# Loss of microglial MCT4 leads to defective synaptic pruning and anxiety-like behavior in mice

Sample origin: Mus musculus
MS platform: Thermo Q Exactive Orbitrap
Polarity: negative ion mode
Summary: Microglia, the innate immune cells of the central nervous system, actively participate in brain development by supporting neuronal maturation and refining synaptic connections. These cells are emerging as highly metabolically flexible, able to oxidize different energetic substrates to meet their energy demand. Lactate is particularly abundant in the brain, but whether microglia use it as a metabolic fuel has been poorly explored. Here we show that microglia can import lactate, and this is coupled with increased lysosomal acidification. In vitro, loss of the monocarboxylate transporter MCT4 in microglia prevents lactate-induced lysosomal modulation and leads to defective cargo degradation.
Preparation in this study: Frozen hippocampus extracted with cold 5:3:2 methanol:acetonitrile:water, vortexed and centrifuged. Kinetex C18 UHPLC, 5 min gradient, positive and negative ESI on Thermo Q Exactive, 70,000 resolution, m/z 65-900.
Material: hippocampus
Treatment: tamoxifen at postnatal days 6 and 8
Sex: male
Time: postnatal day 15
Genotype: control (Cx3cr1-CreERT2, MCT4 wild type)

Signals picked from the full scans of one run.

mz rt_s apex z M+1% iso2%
322.955 48 4.4e5 1 7 13
352.945 48 3.0e5 1 9 21
420.932 48 3.0e5 1 10 19
434.947 48 2.7e5 1 10 22
338.929 48 2.6e5 1 9 22
308.939 48 2.1e5 1 6 29
254.968 48 2.0e5 1 8 13
406.916 48 1.8e5 - - -
436.906 48 1.3e5 - - -
518.909 48 1.2e5 - - -
450.921 48 1.1e5 - - -
142.974 49 3.3e6 1 3 8
240.952 49 1.6e5 - - -
324.913 49 1.1e5 - - -
128.958 49 1.6e6 1 2 7
114.979 49 2.9e5 - - -
158.969 49 1.8e5 - - -
135.030 50 6.5e5 1 4 -
180.066 50 1.5e5 - - -
144.953 50 2.4e5 - - -
100.963 51 3.3e5 - - -
250.897 51 1.6e5 - - -
173.103 51 1.4e5 1 7 -
130.086 51 5.3e5 1 7 -
116.958 52 1.4e5 - - -
243.062 53 1.5e5 1 11 -
94.979 54 6.4e5 - - -
146.045 54 2.4e5 1 6 -
94.979 56 7.1e5 - - -
267.073 58 8.1e5 1 10 -
83.023 58 5.9e5 - - -
146.960 59 2.3e5 - - -
94.979 60 7.2e5 - - -
160.976 60 2.6e5 - - -
116.927 61 8.4e5 - - -
98.023 61 1.2e5 - - -
83.023 61 6.5e5 - - -
160.976 65 2.8e5 - - -
94.979 67 7.6e5 - - -
146.960 67 2.9e5 - - -
134.893 67 1.3e5 - - -
116.927 68 8.4e5 - - -
83.023 68 7.0e5 - - -
90.970 68 1.2e5 - - -
94.979 69 7.6e5 - - -
164.070 71 3.4e5 - - -
116.927 73 8.2e5 - - -
94.979 73 7.4e5 - - -
83.023 73 6.3e5 - - -
164.070 73 4.1e5 1 9 -
194.905 73 1.6e5 - - -
94.979 76 7.3e5 - - -
94.979 79 7.8e5 - - -
83.023 79 6.2e5 - - -
103.013 79 1.1e5 - - -
115.050 79 1.1e5 - - -
116.927 84 7.1e5 - - -
94.979 88 6.5e5 - - -
83.024 88 5.6e5 - - -
132.980 89 1.1e5 - - -
146.960 93 3.8e5 - - -
132.980 93 1.1e5 - - -
174.991 96 1.5e5 - - -
94.979 96 5.4e5 - - -
160.976 96 3.4e5 - - -
187.009 96 1.5e5 - - -
172.993 96 1.5e5 - - -
146.960 97 4.4e5 - - -
118.965 97 1.6e5 - - -
121.028 101 2.6e5 - - -
134.046 102 3.2e5 1 4 -
203.082 102 1.5e6 1 12 -
213.963 102 4.3e5 - - -
106.040 102 2.4e5 1 5 -
168.988 103 6.3e5 - - -
212.979 103 3.1e5 - - -
115.075 103 2.9e5 1 6 -
213.015 103 1.9e5 - - -
171.102 104 2.2e5 1 10 -
149.060 104 2.2e5 1 7 -
248.080 105 1.3e6 2 27 -
116.927 107 1.3e6 - - -
112.984 107 5.7e5 1 2 -
141.016 107 4.1e5 - - -
117.927 107 1.9e5 1 9 -
161.099 107 4.0e5 1 8 4
239.077 107 1.3e7 1 10 7
285.083 107 5.7e6 1 11 7
299.098 107 3.6e6 1 10 6
299.044 107 1.1e6 - - -
426.967 107 8.1e5 - - -
221.067 107 5.8e5 1 5 6
275.054 107 5.2e5 1 5 40
443.141 107 2.2e5 1 30 -
300.044 107 1.5e5 1 12 7
363.060 107 1.2e5 - - -
301.041 107 1.1e5 1 10 -
242.176 108 2.0e5 - - -
201.025 108 1.4e5 1 11 14
202.987 109 1.9e6 1 5 1
188.971 109 1.8e6 1 5 1
217.002 109 1.6e6 1 6 1
174.955 109 1.3e6 1 3 6
235.973 109 8.8e5 1 6 1
234.975 109 7.2e5 1 6 39
177.967 109 4.8e5 1 4 -
221.957 109 4.3e5 1 5 -
121.028 109 3.3e5 - - -
220.960 109 2.6e5 1 6 38
207.942 109 2.2e5 1 5 -
163.951 109 2.0e5 - - -
341.002 109 1.4e5 - - -
206.944 109 1.4e5 - - -
160.938 109 1.3e5 - - -
356.016 109 1.1e5 - - -
342.000 109 2.4e5 - - -
221.121 111 6.1e6 1 8 1
265.148 111 2.8e6 1 12 4
297.153 111 2.1e6 1 16 4
207.105 111 1.7e6 1 7 3
619.288 111 1.8e5 1 33 -
283.104 111 1.7e5 1 6 -
129.091 111 1.6e5 1 5 -
568.268 111 1.5e5 1 30 -
222.120 111 1.4e5 - - -
121.028 111 1.4e5 - - -
237.098 112 2.1e5 - - -
123.901 112 1.2e5 - - -
311.168 113 3.2e6 1 18 4
309.174 113 2.1e5 - - -
325.184 114 2.7e6 1 20 4
353.199 114 1.3e5 1 16 -
293.177 115 6.8e5 1 11 -
223.118 115 2.0e5 - - -
339.199 116 1.9e6 1 22 4
365.164 117 1.8e5 - - -
143.106 117 1.8e5 1 9 -
158.060 117 1.4e5 1 10 -
351.203 121 4.6e5 1 18 1
134.893 121 3.3e5 - - -
239.059 121 3.0e5 - - -
865.502 122 1.2e5 - - -
157.122 124 2.7e5 - - -
106.040 124 5.6e5 - - -
453.271 127 2.5e5 1 30 -
106.040 128 1.2e6 - - -
171.138 129 2.5e5 1 11 -
131.035 130 2.6e5 1 5 7
147.030 130 1.7e5 1 6 3
120.019 130 1.7e5 1 5 -
122.035 130 1.6e5 1 6 -
130.040 130 1.6e5 1 7 9
132.055 130 1.4e5 - - -
124.014 130 1.4e5 - - -
141.019 130 1.1e5 - - -
134.035 130 1.1e5 1 6 -
92.024 134 2.5e5 1 4 -
145.051 134 1.6e5 1 8 -
99.018 134 1.3e5 - - -
133.051 134 1.2e5 - - -
91.029 134 1.2e5 1 6 9
106.040 134 2.3e6 - - -
83.023 134 4.1e5 1 3 -
90.008 134 2.5e5 1 5 -
93.008 134 1.7e5 - - -
108.019 134 1.5e5 - - -
165.040 135 1.6e5 - - -
365.218 135 5.4e5 - - -
120.055 136 1.3e5 1 8 5
107.043 136 1.4e5 - - -
205.159 137 1.0e6 1 15 -
305.197 138 3.8e5 1 12 7
883.534 138 2.1e5 1 47 16
407.265 138 1.3e5 1 25 6
389.309 139 6.8e6 1 28 3
467.286 139 5.0e5 1 29 6
443.242 139 3.8e5 1 25 39
519.390 139 1.3e5 - - -
366.221 139 1.1e5 - - -
199.169 139 5.3e5 - - -
116.927 140 1.4e6 - - -
107.035 140 2.5e5 - - -
134.893 141 2.4e5 - - -
117.927 141 2.0e5 - - -
83.023 145 3.2e5 - - -
327.233 147 3.8e6 1 24 3
657.528 147 1.6e5 1 48 -
116.927 150 1.7e6 - - -
375.293 151 2.4e6 1 25 2
303.232 154 1.1e7 1 21 2
633.528 154 4.2e5 1 46 12
339.209 154 1.6e5 1 21 33
227.201 154 1.2e6 1 16 -
885.549 154 1.4e5 1 51 15
106.040 154 1.5e6 - - -
90.008 154 1.4e5 - - -
116.927 156 1.5e6 - - -
106.040 156 1.1e6 - - -
253.217 156 1.1e6 1 17 1
117.927 156 2.3e5 - - -
